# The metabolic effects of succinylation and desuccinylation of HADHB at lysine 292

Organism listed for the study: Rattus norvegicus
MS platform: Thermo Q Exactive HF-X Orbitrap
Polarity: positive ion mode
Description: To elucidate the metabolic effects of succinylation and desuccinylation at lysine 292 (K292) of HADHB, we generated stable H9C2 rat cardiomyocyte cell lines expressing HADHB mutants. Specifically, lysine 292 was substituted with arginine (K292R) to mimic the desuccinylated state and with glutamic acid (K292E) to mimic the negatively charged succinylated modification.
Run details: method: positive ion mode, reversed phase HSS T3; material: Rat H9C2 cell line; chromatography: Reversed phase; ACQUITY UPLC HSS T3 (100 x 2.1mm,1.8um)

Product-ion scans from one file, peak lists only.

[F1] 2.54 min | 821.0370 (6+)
356.1869: 25 | 394.0048: 100 | 395.0142: 30 | 395.1575: 28 | 558.4334: 28 | 813.4570: 49 | 1759.2810: 32

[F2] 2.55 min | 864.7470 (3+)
226.1193: 40 | 301.0386: 100 | 386.3600: 36 | 491.9088: 43 | 1866.2712: 35

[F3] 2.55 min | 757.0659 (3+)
171.0778: 47 | 173.2678: 38 | 209.0919: 41 | 226.1156: 54 | 232.0823: 38 | 250.0938: 61 | 259.0929: 41 | 299.0634: 78 | 301.0274: 100 | 359.0326: 41 | 560.9207: 65 | 561.9203: 37 | 1027.5481: 41 | 1284.2921: 43

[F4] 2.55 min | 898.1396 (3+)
207.1228: 22 | 208.1087: 21 | 209.0919: 19 | 226.1192: 86 | 235.1178: 100 | 236.1234: 15 | 258.8246: 12 | 265.1331: 15 | 274.4799: 14 | 295.1384: 23 | 297.1517: 22 | 301.0274: 43 | 309.6814: 14 | 313.1503: 16 | 334.1837: 18 | 350.2650: 13 | 646.8134: 15 | 886.5015: 21

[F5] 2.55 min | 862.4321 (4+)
242.1167: 38 | 301.0386: 100 | 457.1914: 46 | 458.1900: 37 | 652.3049: 52 | 856.4052: 50 | 2889.6555: 38

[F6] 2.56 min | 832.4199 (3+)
183.0773: 9 | 210.7702: 8 | 225.1225: 11 | 239.0958: 12 | 261.1285: 20 | 285.0104: 15 | 299.0634: 19 | 301.0274: 17 | 301.0610: 10 | 348.0726: 13 | 355.0710: 17 | 402.7793: 11 | 405.1671: 100 | 425.8727: 10 | 477.4772: 10 | 643.9971: 9 | 667.4803: 9 | 832.4115: 10 | 974.7926: 11 | 1069.0382: 11 | 1261.9106: 10

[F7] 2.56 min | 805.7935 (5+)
301.0499: 54 | 338.5412: 29 | 361.0863: 42 | 459.0651: 100 | 2402.5933: 35 | 2677.3389: 32

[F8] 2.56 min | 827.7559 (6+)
354.1749: 100 | 481.0477: 91 | 1033.1580: 69 | 1598.5222: 90 | 2295.0894: 94 | 2700.5396: 78

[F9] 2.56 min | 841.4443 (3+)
185.0908: 56 | 227.1007: 36 | 250.0938: 31 | 301.0330: 100 | 313.1562: 27 | 403.9883: 38 | 567.7131: 37

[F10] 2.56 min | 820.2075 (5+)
301.0218: 100 | 312.0468: 73 | 320.6162: 33 | 330.9221: 31 | 394.0048: 74 | 455.2249: 39 | 705.0380: 39 | 923.6431: 37 | 1592.7745: 51

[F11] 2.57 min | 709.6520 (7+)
342.7118: 25 | 398.8171: 100 | 402.7794: 39 | 416.8300: 73 | 478.7791: 99 | 495.7848: 32 | 630.2051: 27 | 876.4163: 32 | 942.9244: 30 | 1223.6787: 28 | 1777.4015: 28

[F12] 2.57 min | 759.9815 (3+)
167.0546: 41 | 184.0732: 15 | 195.8012: 14 | 197.1285: 13 | 225.0427: 35 | 239.0958: 28 | 240.1350: 14 | 245.2693: 14 | 259.1377: 16 | 281.0491: 23 | 299.0633: 100 | 300.0644: 68 | 301.0218: 22 | 301.0610: 39 | 344.9773: 20 | 359.0253: 53 | 360.0279: 42 | 416.0363: 15 | 489.5746: 15 | 530.7624: 14 | 953.8031: 17 | 1036.1947: 19 | 1118.9363: 16 | 1635.5856: 15 | 1655.5785: 17
